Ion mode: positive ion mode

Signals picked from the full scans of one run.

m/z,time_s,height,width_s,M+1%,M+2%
564.552,895,2.1e1,9,-,-
592.568,895,2.0e1,3,-,-
506.461,895,1.9e1,4,-,-
154.981,895,1.1e1,3,-,-
607.597,895,9.1e0,5,-,-
538.529,896,2.3e1,9,-,-
244.891,896,2.2e1,9,-,-
117.961,896,1.8e1,8,-,-
552.544,896,1.7e1,5,-,-
648.635,896,1.5e1,4,-,-
101.072,896,2.9e1,25,-,-
286.912,896,2.1e1,4,-,-
546.489,896,2.0e1,5,-,-
590.558,896,1.8e1,5,-,-
480.450,896,1.5e1,6,-,-
113.518,896,1.0e1,4,-,-
481.427,896,7.1e0,4,-,-
536.512,897,3.0e1,3,-,-
580.586,897,2.2e1,6,-,-
553.548,897,1.1e1,4,-,-
102.089,897,1.0e1,4,-,-
541.199,897,3.9e1,4,-,-
114.015,897,2.2e1,7,-,-
508.478,897,2.2e1,4,-,-
520.489,897,2.1e1,4,-,-
137.965,897,1.3e1,3,-,-
523.484,897,8.5e0,5,-,-
145.957,898,4.7e1,11,-,-
507.261,898,4.6e1,2,-,-
594.579,898,2.0e1,4,-,-
526.532,898,1.9e1,4,-,-
618.597,898,1.7e1,9,-,-
715.196,898,1.2e1,6,-,-
523.241,898,1.1e1,5,-,-
110.523,898,8.1e0,6,-,-
482.461,898,2.5e1,11,-,-
566.560,898,2.4e1,4,-,-
620.608,898,1.9e1,3,-,-
604.583,898,1.7e1,5,-,-
593.597,898,1.2e1,6,-,-
572.497,898,1.2e1,5,-,-
538.524,899,2.1e1,4,-,-
286.906,899,2.5e1,6,-,-
664.664,899,1.3e1,4,-,-
588.548,899,1.2e1,4,-,-
103.954,899,1.0e1,5,-,-
576.530,900,2.2e1,6,-,-
560.511,900,2.1e1,7,-,-
525.508,900,1.4e1,6,-,-
542.547,900,8.1e0,3,-,-
454.791,900,6.2e0,5,-,-
541.209,900,4.6e1,4,-,-
494.462,900,2.1e1,8,-,-
313.909,900,1.5e1,6,-,-
163.989,900,1.2e1,5,-,-
124.963,900,1.2e1,7,-,-
510.494,901,2.7e1,4,38,-
552.552,901,2.4e1,5,-,-
302.981,901,2.3e1,12,-,-
520.485,901,2.0e1,4,-,-
447.242,901,1.1e1,4,-,-
635.639,901,9.4e0,5,-,-
363.304,901,8.1e0,6,-,-
223.987,901,4.4e1,11,-,-
594.590,901,2.4e1,7,-,-
188.977,901,1.4e1,4,-,-
111.275,901,8.1e0,5,-,-
241.889,902,3.3e1,5,-,-
167.986,902,1.5e1,5,-,-
480.449,902,1.5e1,3,-,-
304.970,902,1.1e1,3,-,-
548.507,902,2.4e1,11,-,-
539.197,902,1.9e1,4,-,-
648.633,902,1.8e1,5,-,-
508.247,902,1.1e1,4,-,-
452.422,902,1.1e1,3,-,-
101.968,902,1.0e1,4,-,-
524.513,903,2.2e1,3,-,-
102.128,903,1.3e1,3,-,-
578.564,903,2.6e1,4,-,-
100.956,903,2.3e1,7,-,-
302.976,903,2.0e1,5,-,-
521.488,903,1.6e1,6,-,-
339.349,903,8.1e0,6,-,-
145.954,904,3.9e1,8,-,-
314.280,904,2.7e1,12,-,-
596.619,904,1.9e1,5,-,-
506.490,904,1.9e1,6,-,-
468.442,904,1.9e1,3,-,-
103.953,904,1.9e1,3,-,-
185.988,904,1.8e1,3,-,-
523.501,904,1.5e1,5,-,-
380.333,904,1.3e1,5,-,-
511.511,904,1.2e1,3,-,-
336.313,904,1.0e1,5,-,-
554.551,905,2.4e1,12,-,-
622.622,905,2.3e1,4,-,-
582.582,905,1.6e1,5,-,-
224.988,905,1.3e1,10,-,-
110.950,905,7.9e0,9,-,-
241.886,905,4.1e1,3,-,-
522.502,905,2.7e1,15,-,-
467.275,905,2.4e1,5,-,-
606.590,905,1.9e1,4,-,-
111.780,905,1.1e1,5,-,-
480.441,906,1.9e1,4,-,-
137.968,906,1.9e1,10,-,-
109.520,906,1.1e1,12,-,-
476.432,906,1.0e1,8,-,-
635.610,906,9.8e0,4,-,-
113.965,906,4.5e1,19,-,-
596.605,906,2.5e1,3,-,-
590.556,906,2.2e1,5,-,-
636.647,906,2.1e1,2,-,-
524.522,907,2.8e1,5,-,-
574.536,907,2.5e1,16,-,-
102.506,907,1.9e1,11,-,-
154.976,907,1.7e1,9,-,-
751.493,907,1.1e1,4,-,-
536.513,908,3.0e1,9,-,-
540.549,908,2.6e1,6,-,-
313.905,908,2.2e1,2,-,-
357.269,908,1.0e1,3,-,-
282.279,908,8.1e0,3,-,-
284.912,908,4.9e1,19,-,-
560.514,908,2.7e1,8,-,-
156.996,908,2.5e1,6,-,-
548.523,908,2.5e1,8,-,-
588.552,908,2.0e1,8,35,-
485.284,908,1.9e1,5,-,-
535.505,908,1.6e1,2,-,-
527.524,909,1.5e1,5,-,-
245.883,909,4.8e1,6,-,-
338.345,909,2.9e1,11,-,-
496.482,909,2.6e1,3,-,-
103.959,909,1.7e1,10,-,-
580.213,909,1.4e1,5,-,-
563.523,909,1.4e1,6,-,-
544.474,909,1.3e1,5,-,-
101.508,910,4.8e1,39,-,-
484.490,910,1.7e1,5,-,-
495.481,910,1.3e1,4,-,-
181.996,910,6.9e0,5,-,-
314.274,910,2.6e1,7,-,-
103.956,910,1.9e1,4,-,-
185.989,910,1.5e1,21,-,-
518.467,910,1.3e1,4,-,-
105.955,910,1.3e1,3,-,-
637.660,910,9.4e0,4,-,-
653.669,910,8.1e0,4,-,-
101.010,911,4.3e1,28,-,-
650.652,911,2.2e1,4,-,-
551.532,911,2.0e1,3,-,-
163.991,911,2.0e1,9,-,-
158.958,911,1.9e1,3,-,-
125.972,911,1.4e1,6,-,-
663.460,911,1.2e1,6,-,-
617.566,911,1.0e1,4,-,-
313.905,911,2.4e1,3,-,-
470.464,911,1.5e1,6,-,-
588.535,912,2.3e1,5,-,-
142.992,912,4.5e1,24,-,-
453.780,912,4.5e1,9,-,-
550.530,912,3.6e1,10,-,-
636.634,912,2.0e1,6,-,-
284.911,913,4.0e1,10,-,-
156.990,913,2.0e1,4,-,-
539.204,913,1.6e1,4,-,-
451.786,913,1.4e1,5,-,-
619.599,913,1.3e1,3,-,-
647.643,913,1.1e1,4,-,-
707.474,913,8.1e0,5,-,-
560.525,913,2.1e1,4,-,-
584.491,913,1.5e1,5,-,-
131.533,913,6.1e0,5,-,-
634.624,914,2.7e1,13,-,-
594.588,914,3.2e1,5,-,-
658.625,914,1.7e1,6,-,-
567.562,914,1.5e1,4,-,-
526.410,914,1.1e1,5,-,-
521.481,914,1.1e1,4,-,-
256.910,915,2.3e1,8,-,-
207.024,915,1.0e1,6,-,-
538.522,915,3.9e1,10,-,-
158.965,915,3.1e1,8,-,-
568.571,915,2.9e1,4,-,-
109.520,915,1.9e1,11,-,-
113.517,915,1.7e1,8,-,-
484.483,915,1.5e1,5,-,-
583.589,915,1.3e1,5,-,-
125.976,915,1.3e1,5,-,-
556.451,915,1.2e1,3,-,-
314.901,915,8.1e0,4,-,-
138.980,916,3.7e1,19,-,-
526.530,916,3.2e1,8,-,-
588.546,916,2.7e1,10,-,-
582.574,916,2.5e1,3,-,-
605.554,916,1.5e1,5,-,-
504.453,916,1.3e1,6,-,-
357.268,916,1.2e1,5,-,-
587.525,916,9.1e0,7,-,-
608.617,916,3.3e1,6,-,-
539.192,916,1.4e1,6,-,-
103.955,916,1.4e1,4,-,-
522.509,917,3.3e1,5,-,-
534.497,917,3.2e1,9,-,-
506.472,917,2.3e1,6,-,-
604.561,917,2.3e1,3,-,-
101.966,917,1.7e1,9,-,-
512.400,917,7.1e0,4,-,-
522.499,917,3.7e1,8,-,-
592.583,917,2.8e1,7,-,-
521.493,917,2.4e1,5,-,-
137.963,917,1.6e1,7,-,-
295.889,917,8.1e0,3,-,-
536.511,918,4.0e1,7,-,-
140.963,918,2.6e1,5,-,-
577.541,918,1.5e1,4,-,-
110.520,918,1.3e1,3,-,-
675.681,918,9.1e0,3,-,-
637.631,918,1.6e1,5,-,-
443.335,918,1.2e1,3,-,-
656.613,918,1.2e1,3,-,-
245.878,919,3.6e1,7,-,-
158.969,919,3.2e1,7,-,-
482.472,919,1.9e1,6,-,-
644.614,919,1.8e1,7,-,-
136.026,919,1.5e1,6,-,-
567.556,919,1.4e1,5,-,-
239.888,919,6.1e0,5,-,-
589.239,919,4.5e1,3,-,-
540.546,919,4.3e1,10,-,-
113.967,919,3.7e1,3,-,-
117.961,919,2.5e1,13,-,-
508.478,919,2.5e1,7,-,-
574.526,919,2.1e1,8,-,-
554.427,919,1.6e1,3,-,-
579.566,919,1.5e1,4,-,-
453.784,920,4.7e1,29,-,-
510.505,920,4.2e1,3,-,-
496.484,920,3.9e1,5,-,-
632.611,920,3.0e1,11,-,-
520.486,920,2.2e1,6,-,-
927.243,920,1.7e1,4,-,-
593.561,920,1.5e1,5,-,-
105.955,920,9.1e0,9,-,-
550.534,920,4.6e1,4,-,-
506.465,920,2.1e1,10,-,-
663.474,920,1.6e1,6,-,-
562.534,921,3.5e1,6,-,-
553.552,921,1.8e1,6,-,-
592.246,921,1.4e1,3,-,-
492.459,921,1.1e1,5,-,-
494.805,921,2.1e1,3,-,-
401.288,921,2.0e1,7,-,-
674.645,921,1.8e1,7,-,-
607.600,921,1.7e1,3,-,-
380.326,921,1.5e1,6,-,-
244.893,921,1.5e1,9,-,-
126.963,921,8.1e0,5,-,-
536.521,922,4.0e1,10,-,-
676.663,922,2.0e1,3,-,-
102.128,922,1.7e1,11,-,-
677.677,922,1.4e1,3,-,-
606.584,922,3.5e1,4,-,-
594.594,922,3.4e1,7,-,-
284.912,922,3.3e1,14,-,-
580.571,922,3.3e1,4,-,-
590.559,922,3.2e1,11,-,-
156.987,922,2.0e1,4,-,-
100.955,922,1.8e1,5,-,-
518.463,922,1.8e1,3,-,-
178.987,922,1.1e1,4,-,-
554.568,923,4.1e1,3,-,-
608.606,923,3.0e1,9,-,-
484.484,923,2.4e1,15,-,-
549.521,923,2.4e1,4,-,-
156.994,923,2.3e1,5,-,-
623.610,923,1.5e1,4,-,-
507.462,923,1.2e1,5,-,-
113.966,923,3.4e1,4,-,-
100.961,923,3.2e1,12,-,-
534.506,923,3.1e1,7,-,-
114.019,923,2.7e1,5,-,-
617.418,923,1.8e1,3,-,-
702.692,923,1.4e1,6,-,-
282.902,923,8.1e0,5,-,-
125.967,923,7.1e0,6,-,-
508.488,924,3.6e1,6,-,-
146.982,924,3.0e1,12,-,-
663.656,924,1.9e1,4,-,-
525.504,924,1.9e1,4,-,-
244.889,924,1.8e1,6,-,-
490.426,924,1.1e1,5,-,-
586.521,924,2.1e1,4,-,-
523.493,924,1.6e1,5,-,-
158.963,924,1.5e1,3,-,-
620.607,925,3.6e1,9,-,-
547.495,925,1.6e1,6,-,-
125.971,925,1.3e1,5,-,-
105.957,925,1.1e1,8,-,-
495.451,925,1.1e1,6,-,-
550.534,925,4.2e1,3,-,-
510.496,925,4.2e1,9,-,-
574.536,925,2.9e1,10,-,-
140.961,925,2.3e1,4,-,-
675.658,925,1.6e1,4,-,-
527.541,925,1.6e1,7,-,-
128.954,925,1.4e1,7,-,-
113.519,925,1.4e1,5,-,-
188.976,925,8.9e0,6,-,-
576.543,926,4.1e1,8,52,-
568.574,926,4.0e1,13,-,-
525.514,926,2.8e1,4,-,-
494.465,926,2.3e1,5,-,-
642.582,926,1.4e1,4,-,-
178.989,926,8.1e0,3,-,-
560.505,926,2.8e1,6,-,-
570.484,926,1.6e1,5,-,-
163.995,926,1.5e1,5,-,-
124.961,926,1.4e1,8,-,-
466.416,926,1.3e1,3,-,-
574.526,927,3.2e1,5,-,-
167.989,927,2.0e1,8,-,-
541.548,927,2.0e1,7,-,-
575.516,927,1.9e1,5,-,-
649.645,927,1.8e1,4,-,-
443.329,927,1.4e1,6,-,-
224.991,927,1.0e1,5,-,-
759.572,927,8.1e0,7,-,-
632.600,927,3.1e1,5,-,-
595.598,927,1.9e1,8,-,-
927.217,927,1.9e1,4,-,-
583.604,927,1.5e1,3,-,-
643.590,927,1.3e1,5,-,-
109.518,927,1.0e1,3,-,-
183.957,927,9.1e0,6,-,-
566.563,928,4.5e1,19,-,-
207.018,928,1.0e1,6,-,-
620.598,928,3.3e1,10,-,-
112.082,928,1.0e1,4,-,-
586.530,929,2.5e1,9,-,-
690.685,929,2.1e1,5,-,-
556.582,929,1.9e1,4,-,-
518.472,929,1.8e1,3,-,-
100.960,929,1.7e1,3,-,-
282.906,929,1.0e1,5,-,-
548.515,930,4.6e1,14,44,-
245.877,930,3.3e1,7,-,-
338.344,930,3.3e1,3,-,-
565.544,930,3.1e1,6,-,-
600.556,930,2.4e1,7,-,-
286.912,930,1.8e1,4,-,-
240.886,930,9.1e0,4,-,-
622.622,930,4.3e1,3,-,-
590.569,930,3.5e1,5,-,-
445.307,930,1.6e1,3,-,-
608.612,931,4.3e1,4,-,-
113.967,931,3.5e1,15,-,-
658.617,931,3.0e1,4,-,-
638.647,931,2.7e1,6,-,-
511.498,931,2.3e1,4,-,-
674.659,931,2.2e1,3,-,-
506.482,931,2.2e1,3,-,-
170.093,931,9.2e0,5,-,-
636.644,931,3.4e1,3,-,-
618.595,931,3.2e1,5,-,-
650.644,931,2.8e1,3,-,-
537.511,931,2.3e1,9,-,-
535.495,931,2.2e1,6,-,-
523.496,931,1.7e1,5,-,-
110.516,931,1.2e1,6,-,-
383.285,931,1.0e1,5,-,-
520.480,932,3.2e1,14,-,-
494.473,932,2.8e1,8,40,-
664.665,932,2.5e1,4,-,-
114.016,932,1.8e1,11,-,-
178.994,932,1.7e1,4,-,-
555.555,932,1.5e1,3,-,-
637.636,932,1.5e1,4,-,-
625.648,932,1.0e1,3,-,-
186.984,932,4.7e1,2,-,-
588.539,932,3.6e1,9,-,-
660.636,932,3.4e1,18,-,-
496.485,932,2.9e1,11,-,-
525.528,932,2.3e1,5,-,-
532.483,932,2.3e1,6,-,-
551.531,932,2.3e1,11,-,-
591.559,932,2.2e1,4,-,-
715.190,932,1.9e1,13,-,-
598.630,932,1.7e1,3,-,-
156.993,932,1.4e1,3,-,-
631.584,932,1.3e1,7,-,-
241.884,933,2.7e1,3,-,-
539.545,933,2.1e1,6,-,-
136.023,933,1.6e1,5,-,-
559.496,933,1.4e1,11,-,-
224.986,933,1.3e1,6,-,-
546.514,933,2.1e1,4,-,-
385.288,933,1.4e1,4,-,-
